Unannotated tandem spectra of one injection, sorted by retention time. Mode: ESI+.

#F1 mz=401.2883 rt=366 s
minor [up to 15%]	300.0686 233.0355 155.9789 105.0299 209.9771 266.9380 242.1049
major [over 15%]	144.0798 401.2861 145.0861

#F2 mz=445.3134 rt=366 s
minor [up to 15%]	170.0936 174.0924 437.1858 207.0102 132.0756 440.4127 189.1766 221.0956 401.2911
major [over 15%]	445.3128

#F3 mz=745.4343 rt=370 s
minor [up to 15%]	169.1324 102.0527 390.1830
major [over 15%]	226.1184 382.2946 115.0861 231.0976 136.0742 198.1225 389.1796

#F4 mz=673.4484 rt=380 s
minor [up to 15%]	244.1427 671.4493 307.2569 385.1768 213.1202 353.1935 234.0933 177.1017 315.0403
major [over 15%]	673.4489

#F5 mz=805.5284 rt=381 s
minor [up to 15%]	307.2667 221.1217 133.0840 385.1731 155.0666 123.0428 322.1148 102.0564 578.2546
major [over 15%]	805.5237

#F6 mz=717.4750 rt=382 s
minor [up to 15%]	307.2580 177.1085 385.1749 133.0842 327.1257 134.0915 386.1749 243.2296 143.1280
major [over 15%]	717.4728

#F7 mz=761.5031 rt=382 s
minor [up to 15%]	133.0852 385.1726 655.3328 199.2082 206.0745 137.1315 243.2333 131.0489
major [over 15%]	761.5036 177.1080

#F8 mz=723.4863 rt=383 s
minor [up to 15%]	226.1200 385.1768 308.2651 383.3834 365.2175 269.1700 113.0576 199.1347 618.1935
major [over 15%]	723.4888

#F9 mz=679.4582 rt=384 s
minor [up to 15%]	315.1916 191.1839 131.0935 234.1485 272.0545 385.1797 337.1248 285.1707
major [over 15%]	679.4621 307.2638

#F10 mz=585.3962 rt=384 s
minor [up to 15%]	558.0110 133.0879 301.1342 178.1148 177.1113 385.1853 455.9919 117.0848 184.1189
major [over 15%]	585.3975

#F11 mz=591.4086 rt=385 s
minor [up to 15%]	307.2597 309.2576 303.1441 133.1011 295.1134 248.0921 242.2883 129.0678
major [over 15%]	591.4052 308.2565

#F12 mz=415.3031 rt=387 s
minor [up to 15%]	144.0789 132.0754 354.2500 194.0833 413.2459 204.0604 252.0919 190.0499 203.0646
major [over 15%]	415.3011

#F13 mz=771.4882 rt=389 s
minor [up to 15%]	226.1239 167.1235 211.0697 276.1104 274.1321 289.2518 127.0877 214.1194 177.1046
major [over 15%]	771.4860

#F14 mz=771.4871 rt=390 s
minor [up to 15%]	248.2086 243.1227 136.0669 226.1203 385.1840 199.0993 233.1148 263.1635 150.0517
major [over 15%]	771.4861

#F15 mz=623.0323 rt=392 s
minor [up to 15%]	541.0083 413.9753
major [over 15%]	540.0063 623.0320 477.9901 558.0180 475.9936 393.9700 455.9884 415.9721

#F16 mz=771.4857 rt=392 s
minor [up to 15%]	311.2313 226.1244 251.0031 326.0743 145.0976 329.1385 738.3317 472.2198 140.0419
major [over 15%]	771.4874

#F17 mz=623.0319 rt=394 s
minor [up to 15%]	413.9749 415.9706 541.0065
major [over 15%]	540.0066 623.0319 477.9893 558.0165 393.9705 475.9947 455.9891

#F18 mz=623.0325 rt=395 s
minor [up to 15%]	413.9758 415.9738 331.9529
major [over 15%]	540.0073 623.0336 477.9886 558.0173 475.9948 393.9717 455.9884

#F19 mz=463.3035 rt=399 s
minor [up to 15%]	225.1579 200.1021 199.0946 271.1280 345.2421 337.1583 193.0832 149.1061 156.0459
major [over 15%]	463.3022

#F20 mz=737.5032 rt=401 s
minor [up to 15%]	304.2366 133.0780 226.1161 159.1225 102.0580 198.1224 104.0549 231.1006
major [over 15%]	737.5012 303.2284

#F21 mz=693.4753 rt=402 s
minor [up to 15%]	304.2346 691.4619 133.0819 133.0972 325.2693 321.2447 349.2799 330.2473
major [over 15%]	693.4757 303.2307

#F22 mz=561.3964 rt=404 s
minor [up to 15%]	321.2351 319.2220 278.2249 161.1315 261.2250 111.0386 149.0960 199.1425 314.2193
major [over 15%]	561.3970

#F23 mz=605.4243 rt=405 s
minor [up to 15%]	305.2517 367.3089 603.3884 603.4286 162.1390 173.1352 502.3577 153.1293
major [over 15%]	605.4223 366.2999

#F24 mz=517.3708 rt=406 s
minor [up to 15%]	366.3550 133.1000 176.1070 395.3273 124.0813 133.0605 229.0217 155.0808 185.0660
major [over 15%]	517.3691

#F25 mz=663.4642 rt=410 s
minor [up to 15%]	122.1059 195.0679 246.2041 323.2658 177.0949 239.1224 202.0533 344.1328
major [over 15%]	663.4637 622.0220

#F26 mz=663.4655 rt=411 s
minor [up to 15%]	622.0163 661.4819 363.2850 339.2556 115.0888 348.2925 292.1179
major [over 15%]	663.4667 349.2822 350.2858

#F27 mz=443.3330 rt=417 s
minor [up to 15%]	441.3473 441.1992 227.1372 149.1009 172.0773 319.1422 133.9715 203.0371 158.0582
major [over 15%]	443.3335

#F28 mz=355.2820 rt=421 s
minor [up to 15%]	117.0712 313.2908 282.3103 95.0162 97.0473 275.1855 100.1118 111.1217
major [over 15%]	355.2846 100.0766

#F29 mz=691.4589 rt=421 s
minor [up to 15%]	321.2418 257.2402 148.0650 689.3498 277.2195 256.2334 140.0733 147.0908 255.2261
major [over 15%]	691.4574

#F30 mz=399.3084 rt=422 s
minor [up to 15%]	133.0673 116.0581 178.1067 115.9607 132.0444 161.0742 311.2932
major [over 15%]	399.3087 160.0733 177.1020

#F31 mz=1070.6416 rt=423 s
major [over 15%]	227.1777 229.1202 199.1813 233.1319 201.1227 360.1977 328.1873 342.2011 499.2784 352.2480

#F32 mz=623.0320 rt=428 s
minor [up to 15%]	331.9536
major [over 15%]	540.0049 623.0304 477.9889 558.0143 475.9928 393.9691 455.9854 413.9765 415.9694

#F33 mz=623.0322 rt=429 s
minor [up to 15%]	331.9525
major [over 15%]	540.0063 623.0319 477.9884 558.0180 475.9926 455.9861 393.9713 413.9763 415.9724

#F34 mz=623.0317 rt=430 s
minor [up to 15%]	413.9848 541.0150 415.9767
major [over 15%]	623.0398 540.0136 477.9951 558.0262 393.9749 475.9981 455.9931

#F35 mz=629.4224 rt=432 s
minor [up to 15%]	228.0402 133.0981 180.1447 136.0679 305.2464 276.1419 111.0815 239.1062 243.0790
major [over 15%]	629.4190

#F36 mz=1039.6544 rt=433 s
major [over 15%]	201.1244 325.2117 440.2367 229.1165 148.0584 487.3338 356.2425 199.1786 215.1052 130.0494

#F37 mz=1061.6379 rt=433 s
major [over 15%]	706.4005 1061.6335 462.2227 480.2340 707.3992 622.4045 267.1671 593.3202 623.4055 481.2560

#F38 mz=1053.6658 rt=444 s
major [over 15%]	325.2115 440.2383 201.1225 370.2582 229.1177 148.0594 501.3518 215.1006 130.0491 297.2168

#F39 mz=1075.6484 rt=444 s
major [over 15%]	706.3925 1075.6503 707.3998 636.4171 462.2229 593.3080 267.1662 637.4141 594.3178 392.2402

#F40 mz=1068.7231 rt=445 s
minor [up to 15%]	240.2310 201.1226
major [over 15%]	370.2570 227.1745 483.3410 199.1792 441.2682 371.2604 328.1847 342.2632

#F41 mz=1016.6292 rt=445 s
minor [up to 15%]	594.3555 391.2644 917.5585 714.4755 463.2521 481.2519 787.4653
major [over 15%]	1016.6180 693.4117 786.4603

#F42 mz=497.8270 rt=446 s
major [over 15%]	201.1254 227.1770 324.2126 328.1943 199.1812 195.1734 231.1639 325.2173 346.1893 329.2680

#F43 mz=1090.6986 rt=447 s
minor [up to 15%]	761.5239 365.2550
major [over 15%]	1090.6926 721.4511 832.5018 463.2558 722.4528 391.2705 833.5040 760.5265

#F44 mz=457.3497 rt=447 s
minor [up to 15%]	455.3263 201.1706 97.0642 130.0816 175.0756 391.3279 256.2122 325.2193 339.8080
major [over 15%]	457.3494

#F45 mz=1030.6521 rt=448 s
minor [up to 15%]	916.5771 786.4649 785.4763 714.4852 917.5636 803.4966 481.2654 642.4568
major [over 15%]	1030.6517 713.4930

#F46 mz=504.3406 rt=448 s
major [over 15%]	212.1993 201.1223 199.1806 328.1876 283.2622 227.1772 229.1171 323.2317 342.2030 230.2118

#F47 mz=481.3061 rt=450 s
minor [up to 15%]	127.0384 138.1281 103.0530 410.2539 466.3644 158.0616 466.0405
major [over 15%]	283.2634 479.3336 284.2681

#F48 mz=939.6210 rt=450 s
minor [up to 15%]	171.0562 140.1076 178.1181 936.6770 186.1053 285.2688 377.2198
major [over 15%]	939.6248 283.2632 284.2652

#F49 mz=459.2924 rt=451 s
minor [up to 15%]	239.2339 327.2989 205.0051 147.1123 149.1026 173.0927
major [over 15%]	283.2628 459.2868 284.2721 377.2030

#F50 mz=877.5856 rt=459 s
minor [up to 15%]	309.2798 310.2820 311.2818 133.0867
major [over 15%]	877.5845

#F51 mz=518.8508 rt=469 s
major [over 15%]	309.2760 227.1734 199.1785 201.1218 328.1848 352.2452 229.1158 441.2664 342.1997 370.2543

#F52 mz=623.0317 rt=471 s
minor [up to 15%]	331.9522 541.0073
major [over 15%]	540.0057 623.0320 477.9888 558.0162 393.9691 475.9941 455.9863 415.9724

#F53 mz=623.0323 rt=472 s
minor [up to 15%]	331.9506 413.9758
major [over 15%]	623.0303 540.0054 477.9888 558.0154 475.9927 455.9865 393.9706 415.9706

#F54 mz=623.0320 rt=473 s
major [over 15%]	540.0062 623.0337 477.9911 558.0156 393.9690 475.9943 455.9872 331.9524 415.9721 413.9762

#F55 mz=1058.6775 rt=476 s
minor [up to 15%]	813.5088 944.6048 741.5253 814.5037 945.5989 742.5179 831.5219 670.4874 707.4324
major [over 15%]	1058.6860

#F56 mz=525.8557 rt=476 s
major [over 15%]	227.1769 199.1799 342.2028 201.1216 352.2475 229.1171 245.1834 324.2516 455.2859 370.2549

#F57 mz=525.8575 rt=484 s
minor [up to 15%]	245.1850 102.0541
major [over 15%]	227.1759 199.1813 342.2027 237.2185 229.1207 201.1206 185.1666 215.1381

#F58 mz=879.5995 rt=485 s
minor [up to 15%]	311.2980 312.2961 267.1585 877.5182 323.2646 877.6067 309.2732 797.0126 280.2339
major [over 15%]	879.5992

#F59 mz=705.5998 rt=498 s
minor [up to 15%]	311.2936 229.1410 703.5000 312.2993 309.2765 702.4911 283.2744 310.2827 337.3087
major [over 15%]	705.5999

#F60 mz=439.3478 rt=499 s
minor [up to 15%]	177.1608 135.1165 205.1533 287.2355 95.0863 160.1247 191.1761 149.1367 197.0681
major [over 15%]	439.3449

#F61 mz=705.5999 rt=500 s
minor [up to 15%]	311.2912 283.2572 312.3006 309.2798 703.4938 239.1289 313.3007 229.1463 233.1726
major [over 15%]	705.5975

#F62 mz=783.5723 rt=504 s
minor [up to 15%]	301.1403 395.3038 415.2721 281.1708 302.1474 189.0159
major [over 15%]	393.2975 413.2659 394.3001 414.2684

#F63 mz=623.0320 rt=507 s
minor [up to 15%]	541.0096
major [over 15%]	540.0068 623.0327 477.9897 558.0178 475.9945 393.9707 455.9877 415.9718 413.9778

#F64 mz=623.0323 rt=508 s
minor [up to 15%]	541.0086 415.9716
major [over 15%]	540.0071 623.0326 477.9915 558.0169 475.9929 393.9695 455.9883 413.9756

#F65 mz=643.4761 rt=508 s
minor [up to 15%]	641.4563 313.3020 309.2771 311.2939 228.1685 179.1756 640.4424 215.1549 285.2960
major [over 15%]	643.4752

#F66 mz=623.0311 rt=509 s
minor [up to 15%]	415.9716 331.9535
major [over 15%]	540.0052 623.0325 477.9884 558.0170 475.9933 393.9698 455.9881 413.9754

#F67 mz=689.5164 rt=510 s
minor [up to 15%]	687.3691 687.4258 311.2962 283.2687 313.3128 312.3011 190.9006 177.1216
major [over 15%]	689.5253 687.5103

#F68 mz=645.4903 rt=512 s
major [over 15%]	645.4913 643.4744

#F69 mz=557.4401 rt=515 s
minor [up to 15%]	271.1517 430.3833 311.2835 109.1035 200.1021 544.5726
major [over 15%]	557.4349 555.4188

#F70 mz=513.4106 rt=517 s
minor [up to 15%]	511.4046 247.1720 142.9366 164.0464 144.0749 191.0704 369.2401 115.9576 299.2837
major [over 15%]	513.4089

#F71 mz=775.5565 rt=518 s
minor [up to 15%]	340.3302 339.3235 309.2785 341.3327 773.5297 381.3349 117.0885 229.1436
major [over 15%]	775.5503

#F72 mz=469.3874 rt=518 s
minor [up to 15%]	214.1257 321.0636 182.1554 115.0768 128.0323 108.0550 258.1817 191.1005 403.2897
major [over 15%]	469.3846

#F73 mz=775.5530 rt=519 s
minor [up to 15%]	365.3451 311.3038 184.0686 621.4125 273.1915 340.3311 304.0203 593.4918
major [over 15%]	775.5579 773.5388

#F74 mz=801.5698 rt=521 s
minor [up to 15%]	184.0752 366.3548 237.1224 115.0851 214.0390 365.3672 165.0839 413.2733
major [over 15%]	801.5656 799.5452

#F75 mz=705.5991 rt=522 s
minor [up to 15%]	366.3409 311.2904 309.2821 703.4891 312.2941 283.2621 133.0874 177.1080
major [over 15%]	705.5992 365.3415

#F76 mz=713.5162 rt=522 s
minor [up to 15%]	366.3464 365.3517 309.2760 311.2957
major [over 15%]	713.5212

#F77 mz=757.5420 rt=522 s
minor [up to 15%]	309.2832 283.2634 267.1104 109.0991 260.1971 330.1673 328.0815 483.3132
major [over 15%]	757.5457 755.5330

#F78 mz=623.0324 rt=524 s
minor [up to 15%]	415.9726 413.9776 541.0064
major [over 15%]	540.0065 623.0317 477.9902 558.0175 393.9705 475.9941 455.9844

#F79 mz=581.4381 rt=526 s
minor [up to 15%]	145.0956 154.0851 285.1974 322.2098 280.2649 238.0217 137.0962 183.1150 284.1984
major [over 15%]	581.4361

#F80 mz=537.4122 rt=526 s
minor [up to 15%]	283.2862 184.8909 257.1478 299.2517 137.1303 380.9769 415.7932 281.2910
major [over 15%]	537.4097 282.2802

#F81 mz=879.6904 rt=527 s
minor [up to 15%]	283.2607 309.2773 312.2960 311.2965 310.2816 323.2527 266.1902 299.2564 313.2953
major [over 15%]	879.6913

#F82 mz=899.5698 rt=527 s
minor [up to 15%]	299.2547 300.2572 309.2817 657.3492 311.2986 646.3712 145.0527 307.2667
major [over 15%]	899.5678 645.3417

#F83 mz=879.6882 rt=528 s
minor [up to 15%]	309.2759 312.2971 311.2927 283.2697 877.6095 323.2543 278.2095 117.0877 352.1338
major [over 15%]	879.6918

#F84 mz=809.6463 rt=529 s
minor [up to 15%]	309.2776 199.1297 311.2872 807.5479 312.3005 310.2764 200.1383 206.8896 283.2656
major [over 15%]	809.6535

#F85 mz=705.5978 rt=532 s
minor [up to 15%]	283.2598 311.3095 703.4963 230.1402 199.1309 702.5596 422.3290 702.4954 109.1009
major [over 15%]	705.5958

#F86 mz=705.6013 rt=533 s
minor [up to 15%]	702.5215 703.4980 312.2956 703.5311 311.2925 197.0749 701.5289 283.2651 275.2065
major [over 15%]	705.5958

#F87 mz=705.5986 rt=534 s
minor [up to 15%]	702.5128 703.5101 283.2640 313.2979 126.1005 187.1470 551.3295 701.5160 309.2668
major [over 15%]	705.5995

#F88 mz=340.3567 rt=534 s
minor [up to 15%]	116.1036 112.0787 163.1477 322.3565 165.1652 137.0613 172.9381 201.1614 153.1219
major [over 15%]	340.3560

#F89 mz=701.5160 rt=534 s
minor [up to 15%]	313.3001 699.4969 187.1105 156.0945 185.1329 177.1050
major [over 15%]	311.2927 701.5146 312.2953 283.2643

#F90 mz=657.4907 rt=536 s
minor [up to 15%]	283.2592 205.1717 175.1297 411.3678 387.2476 311.1384 136.0572 192.0135 124.0823
major [over 15%]	655.4713

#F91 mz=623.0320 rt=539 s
minor [up to 15%]	331.9542
major [over 15%]	540.0076 623.0335 477.9909 558.0164 475.9910 393.9706 455.9864 413.9771 415.9716

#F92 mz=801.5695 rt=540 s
minor [up to 15%]	284.2673 312.2966 184.0708 173.1507 496.2051 799.5798 313.2504
major [over 15%]	283.2633 311.2931 801.5670

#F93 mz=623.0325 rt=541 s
minor [up to 15%]	415.9761
major [over 15%]	540.0057 623.0311 477.9886 558.0182 475.9934 393.9710 455.9887 413.9799 541.0085

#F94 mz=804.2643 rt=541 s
minor [up to 15%]	309.2800 285.2764 313.3019 583.4609 801.5593 171.1557
major [over 15%]	283.2628 311.2942 284.2672 312.2989

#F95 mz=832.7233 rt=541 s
minor [up to 15%]	284.2677
major [over 15%]	283.2632 311.2963 309.2824 312.2999 829.5916 828.5975 832.7327 830.6070 115.0740

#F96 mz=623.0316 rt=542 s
major [over 15%]	540.0075 623.0343 477.9893 558.0186 393.9732 475.9965 455.9898 331.9539 413.9806 541.0114

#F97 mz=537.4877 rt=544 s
minor [up to 15%]	138.1342 281.2990 299.3010 256.2686
major [over 15%]	282.2784 537.4874 151.1465 95.0866 283.2836 111.1185

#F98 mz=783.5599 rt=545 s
minor [up to 15%]	262.2526 309.2816 365.3363 171.1376 369.3593
major [over 15%]	367.3557 783.5601 368.3630 283.2654 311.2971

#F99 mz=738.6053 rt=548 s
major [over 15%]	393.3742 367.3575 394.3723 309.2775 368.3623 311.2853 734.6218 298.2728 262.2533 735.5967

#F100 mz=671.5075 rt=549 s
major [over 15%]	669.5049 669.5794 669.4367 369.3710 171.1418 669.3497 669.3932 309.2335 309.2949 383.7863

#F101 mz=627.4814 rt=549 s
minor [up to 15%]	625.4608 624.0228
major [over 15%]	627.4798

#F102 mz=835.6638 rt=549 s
minor [up to 15%]	309.2844 311.2896 312.2991 310.2832 283.2687 323.2573 106.0515 149.0219 303.1964
major [over 15%]	835.6634

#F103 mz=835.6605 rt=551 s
minor [up to 15%]	312.3033 309.2765 283.2635 241.1413 299.0592 311.3073 190.9037 281.2618 331.1711
major [over 15%]	835.6639

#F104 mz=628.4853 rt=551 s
major [over 15%]	628.4839 625.4642 626.4711 282.2849 309.2815 197.0781 626.4276 192.9044 473.3013 234.1147

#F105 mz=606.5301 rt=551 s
major [over 15%]	367.3621 149.1389 327.3217 143.1079 95.0493 280.2649 324.3021 311.3157 139.1129 603.4485

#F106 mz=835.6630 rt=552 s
minor [up to 15%]	309.2783 312.2967 185.1494 311.2915 283.2621 833.5945 313.2061 284.2643 204.0609
major [over 15%]	835.6618

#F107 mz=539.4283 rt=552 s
minor [up to 15%]	283.2796 299.3013 311.2829 394.9883 469.2006 473.7876 326.1117 163.0016
major [over 15%]	539.4259 282.2789

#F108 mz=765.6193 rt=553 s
minor [up to 15%]	283.2627 311.2906 185.1525 309.2843 186.1591 97.0633 244.8401 249.1865 299.2563
major [over 15%]	765.6252

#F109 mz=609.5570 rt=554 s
minor [up to 15%]	322.3145 592.5467 309.2890 386.3487 130.0850 147.1144 163.0946
major [over 15%]	607.4562 371.3289 385.3459

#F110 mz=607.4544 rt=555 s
minor [up to 15%]	605.4716 190.9086 371.3257 147.1138 309.2813 155.1358 339.1691 323.3383 193.1563
major [over 15%]	607.4539

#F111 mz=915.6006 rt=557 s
minor [up to 15%]	645.3455 299.2563 646.3462 328.2917 300.2602 673.3783 327.2883 283.2647 552.4963
major [over 15%]	915.6016

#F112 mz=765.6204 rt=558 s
minor [up to 15%]	283.2620
major [over 15%]	765.6202

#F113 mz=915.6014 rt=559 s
minor [up to 15%]	645.3434 674.3732 673.3798 327.2876 299.2551 300.2599 328.2959 115.0738 646.3368
major [over 15%]	915.6005

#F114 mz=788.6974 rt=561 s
minor [up to 15%]	788.6990 264.2606 234.1626 234.9519 737.5256
major [over 15%]	283.2607 311.2940 309.2873 312.2941 284.2599

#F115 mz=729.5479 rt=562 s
minor [up to 15%]	309.2756 311.2921 303.9922 727.4522 178.0349 191.9074 239.0883 585.4863 589.4763
major [over 15%]	729.5504

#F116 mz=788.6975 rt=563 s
minor [up to 15%]	284.2685 785.5687 310.2875 245.1908
major [over 15%]	311.2943 283.2620 788.6925 309.2805 786.5871 312.2963

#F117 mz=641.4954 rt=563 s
minor [up to 15%]	310.3107 639.4753 327.3353 311.3135 309.3188 328.3391 205.0298 622.5952 269.2489
major [over 15%]	641.4979

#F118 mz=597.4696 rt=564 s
minor [up to 15%]	310.3062 311.3154 309.3336 124.0967 328.3601 243.1208 506.2369 338.3281
major [over 15%]	597.4693 595.4503

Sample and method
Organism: Actinomycetes
Study: T ISH SEVEN STRAIN MODELLING
MassIVE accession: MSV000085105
